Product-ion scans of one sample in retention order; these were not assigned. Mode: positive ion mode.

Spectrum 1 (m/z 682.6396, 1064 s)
95.0850 [7%] 107.0857 [2%] 109.1015 [10%] 121.1008 [5%] 123.1156 [7%] 135.1151 [4%] 137.1316 [13%] 147.1172 [3%] 149.1316 [7%] 151.1475 [4%] 161.1291 [2%] 163.1474 [5%] 177.1627 [9%] 179.1779 [5%] 189.1621 [3%] 191.1794 [15%] 192.1838 [3%] 193.1946 [2%] 203.1794 [7%] 205.1934 [8%] 217.1929 [6%] 219.2089 [3%] 229.1923 [2%] 231.2081 [5%] 245.2221 [2%] 257.2273 [5%] 259.2386 [8%] 260.2433 [3%] 271.2408 [6%] 285.2553 [4%] 409.3817 [100%] 410.3844 [36%] 411.3865 [3%]

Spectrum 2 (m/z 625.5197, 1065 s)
81.0692 [20%] 93.0694 [11%] 95.0883 [15%] 107.0485 [20%] 109.0995 [39%] 121.1003 [25%] 123.1165 [18%] 133.1190 [11%] 135.1209 [18%] 149.1337 [15%] 151.1104 [56%] 161.1295 [16%] 163.1463 [16%] 175.1497 [11%] 189.1615 [35%] 191.1788 [82%] 203.1779 [26%] 205.1957 [32%] 215.1792 [11%] 219.2133 [17%] 280.2365 [10%] 293.1367 [14%] 299.2710 [14%] 409.3821 [63%] 410.3828 [17%] 423.3598 [23%] 423.3991 [35%] 551.3183 [38%] 552.3254 [16%] 577.4020 [18%] 585.4709 [11%] 607.3834 [100%] 607.4933 [11%] 608.3912 [53%] 608.5643 [12%] 609.4001 [16%]

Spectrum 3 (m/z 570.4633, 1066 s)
71.0867 [2%] 109.0646 [9%] 113.1316 [4%] 137.0581 [2%] 153.0535 [4%] 181.0486 [86%] 182.0522 [9%] 199.0592 [100%] 200.0621 [11%] 311.1828 [17%] 312.1872 [3%] 423.3109 [3%]

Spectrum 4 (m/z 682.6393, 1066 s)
81.0715 [3%] 95.0855 [6%] 109.1006 [8%] 121.0995 [4%] 123.1162 [4%] 135.1160 [5%] 137.1315 [10%] 149.1318 [8%] 151.1462 [3%] 163.1474 [5%] 177.1623 [7%] 179.1789 [3%] 189.1631 [4%] 191.1775 [15%] 203.1793 [5%] 205.1948 [6%] 217.1939 [6%] 219.2083 [2%] 229.1944 [3%] 231.2077 [6%] 257.2258 [4%] 259.2385 [8%] 271.2392 [5%] 285.2528 [3%] 409.3805 [100%] 410.3848 [34%] 411.3858 [4%]

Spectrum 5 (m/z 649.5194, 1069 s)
81.0666 [5%] 88.0776 [21%] 95.0836 [17%] 107.0904 [7%] 109.1031 [15%] 114.8537 [4%] 121.0965 [5%] 123.1151 [14%] 133.0966 [6%] 135.1151 [9%] 137.1288 [7%] 145.1010 [8%] 147.1189 [17%] 149.1303 [19%] 150.1340 [7%] 159.1127 [6%] 161.1507 [7%] 163.1129 [7%] 163.1476 [25%] 179.1436 [5%] 189.1261 [7%] 191.1793 [55%] 201.1575 [7%] 203.1798 [12%] 205.1893 [12%] 206.1973 [6%] 207.1421 [12%] 215.1845 [5%] 217.1930 [22%] 225.1449 [8%] 262.1125 [7%] 285.2585 [5%] 409.3774 [100%] 410.3842 [22%] 601.4878 [16%] 602.4802 [10%]

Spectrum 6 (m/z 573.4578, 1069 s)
95.0850 [15%] 107.0486 [14%] 107.0841 [14%] 109.0996 [10%] 121.1003 [24%] 123.1161 [23%] 135.1152 [22%] 137.1308 [24%] 147.1160 [13%] 149.0953 [28%] 149.1315 [22%] 161.1306 [19%] 163.1468 [25%] 167.1059 [16%] 173.1313 [13%] 175.1464 [62%] 177.1627 [90%] 178.1663 [11%] 181.0484 [44%] 182.0529 [17%] 187.1460 [14%] 189.1640 [11%] 191.1781 [21%] 199.0573 [44%] 200.0620 [14%] 201.1642 [11%] 203.1774 [15%] 217.1913 [11%] 229.1944 [15%] 231.2073 [26%] 257.2240 [17%] 283.2392 [12%] 405.3508 [9%] 407.3654 [100%] 408.3650 [33%] 409.3809 [8%]

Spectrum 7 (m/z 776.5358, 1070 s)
107.0481 [2%] 149.0947 [5%] 267.1724 [5%] 295.1670 [16%] 296.1703 [4%] 313.1780 [100%] 314.1805 [21%] 575.4072 [2%]

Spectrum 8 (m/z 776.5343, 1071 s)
149.0951 [5%] 255.1354 [2%] 267.1714 [7%] 277.1555 [2%] 285.1824 [2%] 295.1677 [18%] 296.1717 [3%] 313.1779 [100%] 314.1804 [22%]

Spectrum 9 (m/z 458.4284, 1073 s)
95.0852 [12%] 107.0852 [4%] 109.1004 [14%] 121.1001 [7%] 123.1157 [12%] 135.1157 [8%] 137.1312 [8%] 147.1162 [3%] 149.1315 [18%] 151.1470 [4%] 161.1308 [6%] 163.1466 [23%] 175.1478 [5%] 177.1621 [15%] 179.1417 [5%] 187.1470 [3%] 189.1623 [15%] 191.1782 [100%] 192.1817 [16%] 193.1911 [3%] 203.1781 [19%] 205.1934 [9%] 207.1727 [7%] 217.1926 [7%] 219.2090 [18%] 220.2126 [3%] 231.2096 [7%] 233.2247 [17%] 234.2279 [3%] 299.2705 [7%] 339.3014 [4%] 423.3965 [64%] 424.3992 [22%] 441.4070 [35%] 442.4099 [13%] 458.4325 [9%]

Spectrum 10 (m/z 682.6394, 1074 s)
81.0699 [3%] 95.0855 [7%] 107.0855 [2%] 109.1005 [12%] 121.1001 [4%] 123.1157 [5%] 135.1158 [5%] 137.1313 [15%] 149.1314 [8%] 151.1463 [4%] 163.1471 [5%] 177.1618 [8%] 179.1780 [4%] 189.1618 [4%] 191.1780 [18%] 192.1814 [3%] 193.1939 [3%] 203.1776 [7%] 205.1934 [9%] 217.1936 [8%] 219.2085 [5%] 229.1931 [2%] 231.2089 [4%] 245.2249 [3%] 257.2242 [6%] 259.2398 [8%] 271.2399 [7%] 273.2549 [2%] 285.2552 [3%] 299.2708 [2%] 409.3813 [100%] 410.3844 [36%] 411.3864 [5%]

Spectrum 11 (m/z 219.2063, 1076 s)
81.0694 [4%] 93.0675 [11%] 95.0843 [5%] 107.0848 [14%] 109.1022 [9%] 121.1001 [10%] 123.1162 [5%] 135.1143 [8%] 137.1302 [5%] 149.1305 [100%] 150.1377 [8%] 163.1473 [37%] 164.1490 [4%] 177.1629 [4%] 219.2095 [72%]

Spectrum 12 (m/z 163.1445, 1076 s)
91.0515 [2%] 93.0694 [9%] 94.0718 [1%] 94.0911 [1%] 95.0841 [4%] 95.0980 [1%] 102.0407 [1%] 105.0697 [3%] 106.0759 [1%] 107.0855 [30%] 108.0846 [4%] 119.0629 [1%] 121.0995 [12%] 122.1005 [1%] 135.1134 [7%] 136.1154 [2%] 163.1470 [100%]

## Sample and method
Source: Euphorbia lathyris
Acquired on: Maxis II q-TOF
Preparation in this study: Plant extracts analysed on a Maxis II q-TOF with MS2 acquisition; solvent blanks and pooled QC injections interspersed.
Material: stem
Data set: Various plant parts
